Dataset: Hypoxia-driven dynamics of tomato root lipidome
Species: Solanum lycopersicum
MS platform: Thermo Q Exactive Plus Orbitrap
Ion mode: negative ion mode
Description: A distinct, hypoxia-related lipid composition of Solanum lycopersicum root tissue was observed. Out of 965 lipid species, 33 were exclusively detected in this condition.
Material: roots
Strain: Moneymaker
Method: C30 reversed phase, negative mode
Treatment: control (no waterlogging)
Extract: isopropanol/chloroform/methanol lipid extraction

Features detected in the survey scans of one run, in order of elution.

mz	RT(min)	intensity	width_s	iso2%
177.859	29.75	2.1e5	136	-
254.875	29.75	5.2e4	32	-
214.851	29.78	3.7e5	155	-
467.447	29.78	7.6e4	181	-
537.525	29.78	5.3e4	107	-
327.254	29.83	6.0e4	493	-
179.859	29.86	1.2e5	115	-
213.847	29.89	1.3e5	118	-
309.207	29.89	1.0e5	339	-
439.416	29.89	7.1e4	100	-
208.142	29.89	5.6e4	18	-
112.980	29.91	2.1e5	37	-
187.060	29.91	7.0e4	584	-
425.400	29.94	7.6e4	123	-
216.848	29.97	1.4e5	87	-
397.369	29.97	5.9e4	70	-
180.066	29.99	5.5e4	340	-
181.989	29.99	5.2e4	120	-
137.023	30.02	2.6e5	548	-
165.978	30.05	9.9e4	418	-
242.082	30.08	9.2e4	387	-
523.509	30.10	5.4e4	117	-
481.463	30.13	9.5e4	137	-
397.163	30.16	9.8e4	157	-
241.758	30.16	8.0e4	37	-
509.494	30.16	7.2e4	112	-
112.946	30.18	1.9e5	15	-
198.808	30.18	1.6e5	90	-
519.172	30.18	6.6e4	136	-
369.243	30.21	7.0e4	57	-
181.837	30.24	4.9e5	165	-
112.997	30.24	9.2e4	11	-
311.169	30.24	8.0e4	178	-
194.853	30.24	6.0e4	108	-
319.817	30.24	5.2e4	94	-
395.166	30.26	1.6e5	124	-
227.092	30.26	5.0e4	309	-
112.980	30.29	2.2e5	58	-
228.982	30.29	5.2e4	144	-
299.919	30.32	4.9e5	389	-
112.981	30.32	1.9e5	21	-
361.187	30.32	1.4e5	498	-
200.805	30.32	8.0e4	79	-
495.478	30.32	6.5e4	121	-
417.230	30.32	5.8e4	166	-
295.182	30.37	1.0e5	147	-
422.186	30.37	8.3e4	126	-
453.432	30.37	6.9e4	147	-
396.170	30.37	5.7e4	58	-
183.834	30.40	1.7e5	152	-
239.067	30.40	1.2e5	533	-
233.165	30.40	7.9e4	108	-
325.184	30.40	7.5e4	196	-
369.243	30.40	6.8e4	13	-
112.998	30.40	6.7e4	8	-
193.815	30.43	3.2e5	92	-
313.239	30.43	2.0e5	1098	-
164.835	30.43	7.9e4	128	-
272.231	30.43	5.3e4	129	-
165.055	30.45	5.8e4	91	-
359.190	30.48	4.0e5	564	-
208.061	30.48	5.8e4	48	-
112.945	30.51	2.2e5	47	-
158.892	30.51	7.0e4	23	-
416.228	30.53	2.5e5	220	-
160.841	30.53	2.2e5	116	-
112.998	30.53	7.8e4	18	-
203.799	30.59	5.7e4	90	-
339.200	30.61	5.9e4	121	-
369.194	30.64	8.0e4	42	-
242.176	30.64	5.6e4	311	-
162.838	30.67	2.1e5	92	-
113.024	30.67	1.6e5	14	-
124.990	30.67	1.6e5	637	-
196.811	30.67	1.2e5	100	-
112.946	30.69	1.8e5	13	-
193.086	30.69	5.8e4	52	-
222.811	30.72	1.1e5	139	-
277.821	30.80	2.4e5	132	-
386.208	30.80	7.2e4	118	-
112.973	30.80	5.4e4	19	-
218.817	30.83	3.0e5	139	-
215.009	30.83	5.2e4	47	-
113.023	30.88	3.0e5	31	-
162.019	30.88	1.5e5	1167	-
220.814	30.91	2.8e5	136	-
138.018	30.99	4.4e5	761	-
369.194	31.07	7.6e4	57	-
112.980	31.10	2.6e5	50	-
459.291	31.10	6.8e4	254	-
271.832	31.12	6.4e4	102	-
113.024	31.15	2.5e5	11	-
265.148	31.15	6.0e4	176	-
112.981	31.18	2.5e5	37	-
341.240	31.18	1.6e5	233	-
257.857	31.18	8.7e4	108	-
112.945	31.21	2.5e5	29	-
158.892	31.23	7.4e4	32	-
372.227	31.26	7.5e4	272	-
177.040	31.26	6.6e4	125	-
112.980	31.29	2.7e5	16	-
259.854	31.29	5.8e4	57	-
112.980	31.45	2.8e5	26	-
158.892	31.45	7.0e4	15	-
112.946	31.47	2.5e5	16	-
427.285	31.53	6.3e4	108	-
113.023	31.56	3.8e5	10	-
360.193	31.56	1.1e5	173	-
367.907	31.58	1.7e5	287	-
163.112	31.58	7.2e4	170	-
137.034	31.61	7.7e4	446	-
112.980	31.66	2.8e5	40	-
527.467	31.66	5.1e4	228	-
207.138	31.69	3.3e5	624	-
152.034	31.69	1.6e5	714	-
408.172	31.69	6.7e4	104	-
113.023	31.74	3.8e5	10	-
187.133	31.74	5.3e4	120	-
300.920	31.77	7.1e4	134	-
144.065	31.80	2.0e5	1329	-
112.998	31.80	1.0e5	82	-
165.018	31.80	1.0e5	358	-
113.024	31.83	1.8e5	8	-
368.962	31.83	8.3e4	267	-
213.113	31.83	5.5e4	94	-
131.034	31.85	2.3e5	249	-
127.039	31.85	1.3e5	780	-
139.006	31.85	9.4e4	626	-
483.196	31.85	8.8e4	108	-
166.050	31.85	7.1e4	340	-
353.212	31.88	2.6e5	636	-
212.845	31.96	6.2e4	16	-
112.980	31.99	3.4e5	44	-
413.897	31.99	8.5e4	104	-
158.892	32.01	9.3e4	26	-
128.034	32.04	8.4e4	788	-
112.972	32.07	6.1e4	13	-
158.892	32.10	8.3e4	10	-
169.050	32.10	7.9e4	556	-
194.082	32.12	3.6e5	819	-
112.945	32.12	2.9e5	37	-
112.998	32.15	8.1e4	23	-
167.070	32.18	6.9e4	235	-
115.002	32.20	5.4e4	179	-
158.892	32.37	9.3e4	15	-
112.980	32.39	3.0e5	18	-
209.833	32.39	7.9e4	99	-
207.836	32.45	2.6e5	435	-
112.980	32.53	3.4e5	44	-
114.988	32.53	2.2e5	274	-
112.997	32.69	8.3e4	39	-
163.003	32.77	6.4e4	347	-
267.160	32.77	5.2e4	128	-
527.874	32.80	5.9e4	66	-
112.981	32.82	3.8e5	54	-
112.945	32.91	2.9e5	10	-
112.973	32.91	7.0e4	36	-
483.211	33.07	1.5e5	412	-
113.023	33.10	3.9e5	11	-
112.944	33.10	2.5e5	13	-
158.892	33.12	9.9e4	58	-
159.029	33.20	6.3e4	164	-
233.103	33.23	6.5e4	89	-
112.973	33.31	6.9e4	18	-
658.336	33.31	6.1e4	164	-
112.945	33.45	3.0e5	26	-
113.022	33.47	2.8e5	6	-
112.997	33.47	1.0e5	32	-
112.995	33.47	6.4e4	6	-
158.892	33.50	1.0e5	11	-
205.839	33.53	2.1e5	444	-
656.339	33.56	6.2e4	141	-
112.980	33.58	3.5e5	32	-
112.980	33.58	3.1e5	16	-
113.023	33.61	3.5e5	5	-
354.216	33.74	8.5e4	285	-
112.998	33.80	7.6e4	28	-
113.023	33.83	3.7e5	32	-
158.892	33.85	1.1e5	15	-
112.945	33.88	2.9e5	10	-
294.179	33.88	8.4e4	399	-
112.981	33.91	2.9e5	11	-
103.039	33.93	2.4e5	363	-
131.034	33.96	2.2e5	60	-
113.024	33.99	2.3e5	18	-
158.892	34.10	1.1e5	11	-
112.997	34.18	7.7e4	18	-
100.945	34.23	7.7e4	311	-
598.191	34.26	1.1e5	381	-
112.980	34.31	3.3e5	15	-
475.179	34.37	7.0e4	372	-
112.997	34.42	9.7e4	29	-
112.981	34.48	3.9e5	26	-
112.946	34.50	3.0e5	24	-
103.039	34.50	2.5e5	127	-
158.892	34.50	1.0e5	28	-
112.998	34.58	1.0e5	13	-
210.077	34.61	5.0e4	23	-
113.023	34.66	3.7e5	15	-
158.892	34.85	1.1e5	11	-
